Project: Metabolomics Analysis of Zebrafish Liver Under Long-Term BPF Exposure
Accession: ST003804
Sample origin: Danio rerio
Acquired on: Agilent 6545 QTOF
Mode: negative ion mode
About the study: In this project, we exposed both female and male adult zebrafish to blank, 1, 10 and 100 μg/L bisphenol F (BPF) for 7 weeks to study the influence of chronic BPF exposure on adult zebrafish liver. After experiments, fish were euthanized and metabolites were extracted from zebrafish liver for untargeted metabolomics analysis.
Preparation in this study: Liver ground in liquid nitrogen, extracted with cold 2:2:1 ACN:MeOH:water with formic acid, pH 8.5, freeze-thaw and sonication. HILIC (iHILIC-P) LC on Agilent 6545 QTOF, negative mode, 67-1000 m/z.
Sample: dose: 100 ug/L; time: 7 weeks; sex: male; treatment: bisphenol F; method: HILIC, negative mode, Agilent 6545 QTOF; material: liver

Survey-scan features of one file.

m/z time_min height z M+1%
85.0 2.53 3.2e2 - -
256.2 2.55 3.1e2 - -
71.0 2.66 2.8e2 - -
256.2 2.68 2.6e2 - -
208.9 2.90 2.9e2 - -
256.2 2.99 3.5e2 - -
150.0 3.01 3.4e2 - -
85.0 3.01 2.9e2 - -
594.2 3.16 3.5e2 - -
117.0 3.21 2.9e2 - -
256.1 3.53 2.5e2 - -
81.0 3.56 3.5e2 - -
256.2 3.66 2.7e2 - -
89.0 3.79 3.6e2 - -
154.9 3.81 3.5e2 - -
184.1 3.82 3.5e2 - -
85.0 3.84 3.3e2 - -
338.0 3.86 2.8e2 - -
141.0 3.97 3.1e2 - -
966.0 3.97 2.8e2 - -
134.1 4.07 3.2e2 - -
173.0 4.11 3.3e2 - -
204.1 4.17 2.4e2 - -
141.0 4.25 3.0e2 - -
171.0 4.32 3.2e2 - -
376.9 4.34 3.0e2 - -
105.9 4.37 2.9e2 - -
277.0 4.44 3.2e2 - -
218.0 4.50 3.4e2 - -
311.2 4.70 3.5e2 - -
258.9 4.80 3.3e2 - -
206.0 4.82 3.0e2 - -
143.0 4.90 3.4e2 - -
157.1 4.92 3.5e2 - -
92.0 4.92 2.9e2 - -
163.0 4.93 2.8e2 - -
173.1 5.10 3.4e2 - -
113.0 5.10 2.6e2 - -
209.0 5.13 3.0e2 - -
336.9 5.20 2.9e2 - -
272.9 5.23 3.0e2 - -
229.1 5.23 2.6e2 - -
85.0 5.42 2.9e2 - -
307.0 5.50 2.8e2 - -
175.0 5.53 3.1e2 - -
237.1 5.66 3.5e2 - -
541.1 5.66 2.4e2 - -
130.0 5.68 3.3e2 - -
141.0 5.70 3.2e2 - -
325.2 5.70 2.8e2 - -
95.0 5.73 3.0e2 - -
417.2 5.75 2.9e2 - -
173.0 5.76 3.0e2 - -
105.9 5.81 3.3e2 - -
368.1 5.85 3.2e2 - -
143.1 5.88 3.3e2 - -
157.1 5.96 3.1e2 - -
121.0 5.96 2.9e2 - -
237.1 6.31 3.4e2 - -
143.1 6.33 3.3e2 - -
293.2 6.33 3.3e2 - -
157.1 6.33 3.1e2 - -
231.1 6.34 3.6e2 - -
101.1 6.34 2.9e2 - -
299.1 6.49 3.5e2 - -
87.0 6.49 2.8e2 - -
101.1 6.51 2.8e2 - -
173.0 6.54 2.9e2 - -
81.0 6.59 3.1e2 - -
157.1 6.63 3.1e2 - -
104.0 6.66 3.5e2 - -
648.2 6.66 3.0e2 - -
188.1 6.71 3.2e2 - -
121.0 6.71 2.9e2 - -
320.0 6.78 2.6e2 - -
143.1 6.82 2.6e2 - -
225.1 6.84 3.4e2 - -
157.1 6.89 2.4e2 - -
143.1 6.91 2.8e2 - -
81.0 6.92 2.7e2 - -
143.1 7.12 2.9e2 - -
173.0 7.12 2.8e2 - -
121.0 7.16 2.6e2 - -
237.1 7.19 3.2e2 - -
157.1 7.27 2.8e2 - -
101.1 7.55 2.7e2 - -
81.0 7.64 3.2e2 - -
96.0 7.64 2.6e2 - -
147.0 7.84 3.4e2 - -
81.0 7.95 3.0e2 - -
151.0 7.97 3.5e2 - -
143.1 8.07 2.9e2 - -
173.0 8.22 3.4e2 - -
96.0 8.25 2.9e2 - -
155.0 8.25 2.5e2 - -
216.9 8.27 3.4e2 - -
81.0 8.32 3.3e2 - -
560.9 8.35 2.6e2 - -
195.9 8.45 3.5e2 - -
101.1 8.57 3.0e2 - -
293.2 8.65 3.5e2 - -
166.1 8.86 3.3e2 - -
294.9 8.96 3.1e2 - -
97.0 9.01 3.3e2 - -
115.1 9.08 3.3e2 - -
157.1 9.46 2.8e2 - -
560.9 9.54 2.4e2 - -
133.0 9.68 2.3e2 - -
97.0 9.71 3.4e2 - -
123.9 9.83 3.0e2 - -
154.9 9.91 3.5e2 - -
560.9 9.99 2.9e2 - -
293.2 10.32 3.3e2 - -
107.9 10.41 3.3e2 - -
293.2 10.57 2.9e2 - -
560.9 10.67 3.2e2 - -
107.9 10.85 2.5e2 - -
143.1 10.97 2.4e2 - -
293.2 11.00 3.2e2 - -
87.0 11.14 2.4e2 - -
97.0 11.15 2.6e2 - -
560.9 11.17 2.8e2 - -
89.0 11.40 3.3e2 - -
96.0 11.45 3.0e2 - -
123.9 11.52 2.2e2 - -
560.9 11.78 2.6e2 - -
123.9 11.82 3.1e2 - -
283.3 12.08 3.3e2 - -
77.0 12.16 3.1e2 - -
116.9 12.16 3.0e2 - -
293.2 12.16 2.7e2 - -
77.0 12.30 2.4e2 - -
194.9 12.43 2.7e2 - -
107.9 12.46 2.7e2 - -
173.0 12.63 2.5e2 - -
123.9 12.68 2.6e2 - -
77.0 12.73 3.4e2 - -
283.3 12.86 3.1e2 - -
107.9 12.88 2.7e2 - -
250.0 12.99 2.8e2 - -
77.0 13.11 3.5e2 - -
107.9 13.14 2.9e2 - -
96.0 13.21 2.9e2 - -
293.2 13.22 2.6e2 - -
234.9 13.42 3.5e2 - -
283.3 13.46 3.5e2 - -
283.3 13.82 2.8e2 - -
234.9 13.97 3.5e2 - -
133.0 14.07 3.4e2 - -
283.3 14.37 3.1e2 - -
283.3 14.65 3.2e2 - -
123.9 14.95 3.0e2 - -
293.2 15.26 2.4e2 - -
293.2 15.66 2.4e2 - -
265.0 16.13 3.1e2 - -
325.0 16.14 2.9e2 - -
196.0 16.29 3.3e2 - -
95.0 16.36 3.3e2 - -
85.0 16.36 2.7e2 - -
325.0 16.46 3.1e2 - -
265.0 16.59 3.2e2 - -
323.0 16.73 2.6e2 - -
325.0 16.74 3.5e2 - -
85.0 16.84 2.9e2 - -
95.0 17.08 3.3e2 - -
95.0 17.28 2.7e2 - -
129.0 17.34 2.7e2 - -
325.0 17.36 3.3e2 - -
95.0 17.61 3.4e2 - -
246.0 17.65 3.4e2 - -
325.0 17.70 3.6e2 - -
183.0 17.91 3.0e2 - -
85.0 17.98 3.2e2 - -
85.0 18.21 3.0e2 - -
95.0 18.23 2.5e2 - -
129.0 18.25 2.7e2 - -
495.0 18.58 3.1e2 - -
129.0 18.58 2.9e2 - -
95.0 18.63 2.5e2 - -
85.0 18.70 3.0e2 - -
129.0 18.76 2.9e2 - -
265.0 18.86 2.6e2 - -
95.0 18.88 2.6e2 - -
495.0 18.98 2.9e2 - -
183.0 19.01 2.8e2 - -
95.0 19.03 3.5e2 - -
957.0 19.06 3.1e2 - -
85.0 19.13 3.0e2 - -
495.0 19.26 2.7e2 - -
495.0 19.46 3.0e2 - -
491.0 19.48 3.1e2 - -
85.0 19.48 3.1e2 - -
95.0 19.60 3.5e2 - -
325.0 20.03 2.9e2 - -
957.0 20.23 3.0e2 - -
265.0 20.53 3.1e2 - -
495.0 20.58 2.8e2 - -
957.0 20.82 2.6e2 - -
183.0 20.88 2.8e2 - -
246.0 21.00 3.1e2 - -
495.0 21.17 3.0e2 - -
95.0 21.18 3.1e2 - -
325.0 21.23 3.3e2 - -
957.0 21.32 2.5e2 - -
246.0 21.48 2.9e2 - -
495.0 21.62 3.0e2 - -
85.0 21.67 3.2e2 - -
129.0 21.72 3.4e2 - -
957.0 21.78 3.3e2 - -
415.0 21.78 2.5e2 - -
196.0 21.82 3.3e2 - -
491.0 22.02 3.4e2 - -
183.0 22.08 2.4e2 - -
415.0 22.10 2.6e2 - -
325.0 22.25 3.4e2 - -
957.0 22.43 2.5e2 - -
129.0 22.60 2.5e2 - -
95.0 22.70 3.4e2 - -
95.0 23.23 3.0e2 - -
85.0 23.47 3.3e2 - -
265.0 23.55 3.0e2 - -
957.0 23.60 2.8e2 - -
183.0 23.60 2.6e2 - -
325.0 23.67 2.8e2 - -
95.0 23.70 3.0e2 - -
